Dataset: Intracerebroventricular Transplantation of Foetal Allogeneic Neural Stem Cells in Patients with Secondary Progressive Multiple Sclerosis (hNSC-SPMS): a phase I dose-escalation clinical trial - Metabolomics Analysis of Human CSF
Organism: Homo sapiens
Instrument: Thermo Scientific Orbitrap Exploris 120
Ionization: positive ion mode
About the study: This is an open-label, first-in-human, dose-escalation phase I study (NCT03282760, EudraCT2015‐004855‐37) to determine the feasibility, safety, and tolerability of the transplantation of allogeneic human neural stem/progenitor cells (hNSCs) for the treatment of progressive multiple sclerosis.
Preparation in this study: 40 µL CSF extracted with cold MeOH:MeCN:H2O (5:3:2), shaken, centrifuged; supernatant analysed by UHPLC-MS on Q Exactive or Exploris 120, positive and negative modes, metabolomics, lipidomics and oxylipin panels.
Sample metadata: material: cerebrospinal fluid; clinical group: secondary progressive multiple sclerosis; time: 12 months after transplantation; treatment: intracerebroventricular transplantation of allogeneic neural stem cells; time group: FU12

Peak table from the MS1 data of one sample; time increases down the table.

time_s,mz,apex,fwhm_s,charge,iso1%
208,878.247,5.4e4,5,1,83
208,709.148,4.6e4,3,1,60
208,696.484,4.3e4,3,1,33
208,653.441,4.1e4,4,1,48
208,124.087,6.2e5,1,-,-
208,83.061,6.1e5,1,-,-
208,69.045,1.5e5,18,-,-
208,101.071,1.2e5,1,-,-
208,820.192,9.1e4,4,-,-
208,859.130,8.2e4,4,1,71
208,95.061,7.9e4,1,-,-
208,925.174,5.4e4,5,-,-
208,835.124,2.9e5,3,1,64
208,769.135,1.0e5,6,-,-
208,766.177,8.1e4,3,1,48
208,926.175,5.2e4,4,1,68
208,745.154,1.8e5,4,1,66
208,690.160,4.7e4,3,1,37
208,352.357,4.0e4,3,1,38
209,817.194,3.1e5,5,1,78
209,942.228,6.0e4,2,-,-
209,877.160,1.1e5,3,1,69
209,941.231,6.0e4,3,-,-
209,689.162,5.4e4,4,-,-
209,821.190,5.1e4,5,1,35
209,880.264,1.2e5,6,1,81
209,805.150,8.4e4,2,1,58
209,940.231,5.2e4,3,-,-
210,799.141,1.0e5,2,1,63
210,113.071,6.1e5,2,-,-
210,128.118,4.9e5,1,-,-
210,87.092,4.8e5,1,-,-
210,123.079,3.9e5,1,-,-
210,126.103,3.6e5,1,-,-
210,111.092,2.8e5,1,-,-
210,110.071,2.8e5,1,-,-
210,97.076,2.7e5,1,-,-
210,163.098,2.4e5,1,-,-
210,101.071,2.2e5,1,-,-
210,140.082,1.9e5,2,-,-
210,112.087,1.6e5,1,-,-
210,153.113,1.3e5,1,-,-
210,122.071,1.3e5,1,-,-
210,107.061,1.1e5,1,-,-
210,95.061,1.1e5,2,-,-
210,101.035,1.1e5,1,-,-
210,138.103,1.1e5,1,-,-
210,136.087,1.0e5,1,-,-
210,165.114,8.6e4,2,-,-
210,96.068,8.1e4,2,-,-
210,98.071,8.0e4,1,-,-
210,113.108,7.9e4,1,-,-
210,131.082,7.9e4,1,-,-
210,167.129,7.6e4,1,-,-
210,151.098,7.4e4,1,-,-
210,179.093,6.7e4,1,-,-
210,149.082,6.2e4,2,-,-
210,82.053,6.1e4,3,-,-
210,129.066,5.2e4,1,-,-
210,70.065,4.8e4,1,-,-
210,160.074,4.8e4,1,-,-
210,115.050,4.5e4,1,-,-
210,121.064,4.4e4,2,-,-
210,161.082,4.2e4,2,-,-
211,769.115,4.6e4,2,1,73
211,688.162,8.4e4,2,-,-
211,671.136,4.4e4,2,1,52
212,651.122,4.8e4,4,1,41
212,529.085,2.6e5,3,1,40
212,524.129,9.6e4,4,1,37
212,647.166,6.7e4,2,1,62
212,856.207,6.6e4,6,-,-
212,718.209,6.4e4,2,1,60
212,619.135,5.8e4,2,1,55
212,294.939,6.5e5,20,1,6
212,216.923,2.2e5,21,-,-
212,724.165,1.1e5,2,-,-
212,406.953,4.3e4,9,-,-
213,474.940,4.8e4,13,-,-
213,593.158,1.6e5,3,1,51
213,110.522,4.1e4,2,-,-
213,431.068,4.0e4,2,-,-
213,727.143,4.6e4,2,1,64
214,767.136,4.1e5,4,1,63
214,780.191,3.7e5,2,-,-
214,781.189,3.7e5,4,1,73
214,739.306,7.8e4,4,1,74
214,107.061,7.3e4,1,-,-
214,807.129,4.3e4,2,1,67
214,809.224,4.2e4,1,1,61
214,808.223,4.1e4,2,-,-
214,855.206,7.8e4,7,-,-
214,284.295,4.3e4,2,-,-
214,83.060,4.9e5,1,-,-
214,743.260,4.3e5,4,-,-
214,163.098,1.8e5,5,-,-
214,556.860,7.6e4,11,-,-
214,179.093,7.4e4,2,-,-
214,167.129,5.1e4,6,-,-
214,161.082,4.5e4,2,-,-
